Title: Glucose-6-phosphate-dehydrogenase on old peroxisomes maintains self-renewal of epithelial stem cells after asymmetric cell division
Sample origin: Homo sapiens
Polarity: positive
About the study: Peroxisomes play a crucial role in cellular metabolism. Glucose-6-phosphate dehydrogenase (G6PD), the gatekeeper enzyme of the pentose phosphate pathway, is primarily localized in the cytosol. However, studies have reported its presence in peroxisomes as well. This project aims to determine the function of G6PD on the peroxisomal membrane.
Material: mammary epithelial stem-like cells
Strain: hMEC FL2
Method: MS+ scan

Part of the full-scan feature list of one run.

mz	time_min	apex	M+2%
403.200	0.44	6.9e2	-
433.100	0.68	1.1e4	-
430.200	0.88	1.7e3	-
433.100	1.12	3.0e3	-
457.200	1.39	1.6e4	-
413.200	1.53	1.9e3	-
400.200	1.80	1.6e3	-
406.200	1.97	1.5e3	-
404.100	1.97	1.3e3	-
413.200	1.97	1.1e3	-
452.200	2.00	2.1e3	-
430.400	2.07	1.3e3	-
616.100	2.14	3.4e3	-
403.200	2.24	3.5e3	-
402.200	2.44	2.1e3	-
973.700	2.98	5.5e3	-
531.400	3.02	3.6e4	-
529.400	3.15	2.6e5	-
529.400	3.49	1.0e5	-
430.400	3.87	2.3e3	-
413.200	4.10	2.0e3	-
551.400	4.10	1.9e3	-
427.200	4.17	2.4e3	-
496.400	4.41	2.2e3	-
452.400	4.51	2.4e3	-
529.400	4.78	2.0e4	-
408.200	5.05	2.4e4	-
409.200	5.15	7.3e3	-
445.400	5.46	1.1e4	-
408.200	5.49	2.0e4	-
430.400	5.63	2.7e3	-
628.100	6.41	1.1e4	-
413.200	6.47	3.6e4	-
492.400	6.51	7.8e3	-
429.200	6.54	1.1e4	-
574.400	7.08	7.5e3	-
414.100	7.32	1.8e3	-
702.200	7.63	5.6e3	-
553.400	7.90	9.0e3	-
548.400	8.10	4.7e3	-
554.400	8.44	2.7e3	-
413.200	9.09	2.2e3	-
548.400	9.26	1.6e3	-
484.400	9.42	3.1e3	-
678.400	9.56	1.6e4	-
688.400	9.97	1.4e4	-
610.100	12.78	4.2e4	-
680.400	12.95	2.3e5	-
617.400	14.92	1.6e4	-
815.700	15.26	3.4e4	-
813.700	15.36	2.3e5	-
758.200	15.49	1.4e4	-
787.700	15.87	1.4e4	-
817.700	15.87	3.1e3	-
647.400	16.61	9.6e4	-
841.700	17.02	6.5e3	-
837.700	17.19	6.0e3	-
817.700	17.22	7.5e3	-
647.400	17.87	9.8e3	-
870.700	17.87	2.9e3	-
680.400	18.64	3.2e3	-
404.200	18.92	1.6e3	-
413.200	18.98	2.0e3	-
898.700	19.19	2.1e3	-
981.200	19.49	2.7e3	-
413.200	19.59	1.8e3	-
680.400	19.73	4.0e3	-
898.700	19.90	2.5e3	-
553.400	20.24	2.1e3	-
881.700	20.54	4.2e4	-
793.700	20.68	3.0e3	-
680.400	20.75	4.9e3	-
900.700	20.75	4.7e3	-
898.700	21.05	7.1e3	-
820.700	21.15	6.7e4	-
846.700	21.15	3.8e4	-
922.700	21.15	5.3e3	-
872.700	21.22	2.1e4	-
898.700	21.32	1.2e4	-
834.700	21.43	6.0e4	-
829.800	21.46	1.6e6	19
830.700	21.46	1.2e6	-
828.700	21.46	1.2e5	-
871.800	21.46	1.0e5	-
822.700	21.46	8.0e4	-
900.800	21.53	8.8e4	-
874.700	21.56	1.5e5	-
902.800	21.76	6.3e5	-
877.700	21.76	2.9e5	-
876.800	21.80	2.9e5	-
850.700	21.80	1.4e5	-
878.800	21.97	2.2e5	-
852.700	21.97	8.9e4	-
904.800	22.00	5.8e5	-
930.800	22.00	2.1e5	-
906.800	22.17	7.4e4	-
907.800	22.17	7.1e4	-
932.800	22.20	1.2e5	-
880.800	22.20	6.8e4	-
908.800	22.34	5.9e4	-
960.900	22.37	3.4e4	-
989.900	22.54	3.8e4	-
962.900	22.54	2.0e4	-
988.900	22.58	3.0e4	-
991.900	22.68	1.1e4	-
553.400	23.09	2.3e3	-
680.400	23.32	3.8e3	-
430.900	23.66	2.7e3	-
680.400	23.97	3.6e3	-
404.200	24.24	1.4e3	-
680.400	24.41	3.8e3	-
498.900	24.61	1.8e3	-
402.200	24.65	2.0e3	-
421.000	24.68	1.8e3	-
681.400	24.82	1.7e3	-
430.900	25.29	3.3e3	-
404.200	25.43	1.7e3	-
413.200	25.49	2.4e3	-
404.100	25.56	2.8e3	-
680.400	25.70	3.1e3	-
430.900	25.70	2.5e3	-
402.200	25.83	1.5e3	-
427.200	26.04	1.6e3	-
416.200	26.07	1.8e3	-
553.400	26.14	2.9e3	-
413.200	26.27	2.1e3	-
420.900	26.44	1.2e3	-
634.800	26.54	2.8e3	-
430.800	26.58	4.6e3	-
498.800	26.58	2.0e3	-
457.900	26.65	1.7e3	-
525.900	26.82	1.7e3	-
400.200	27.19	9.6e2	-
409.100	27.39	1.0e3	-
413.100	27.93	1.4e3	-
404.200	28.17	1.3e3	-
409.000	28.27	6.2e2	-
416.200	28.82	9.6e2	-
427.200	29.02	8.6e2	-
413.200	29.56	1.6e3	-
400.200	29.63	8.6e2	-
413.100	29.93	1.5e3	-
430.400	30.07	1.3e3	-
404.200	30.44	9.6e2	-
402.200	30.65	1.0e3	-
408.200	30.88	7.4e2	-
427.100	30.98	1.0e3	-
413.100	31.05	1.2e3	-
404.200	31.53	1.4e3	-
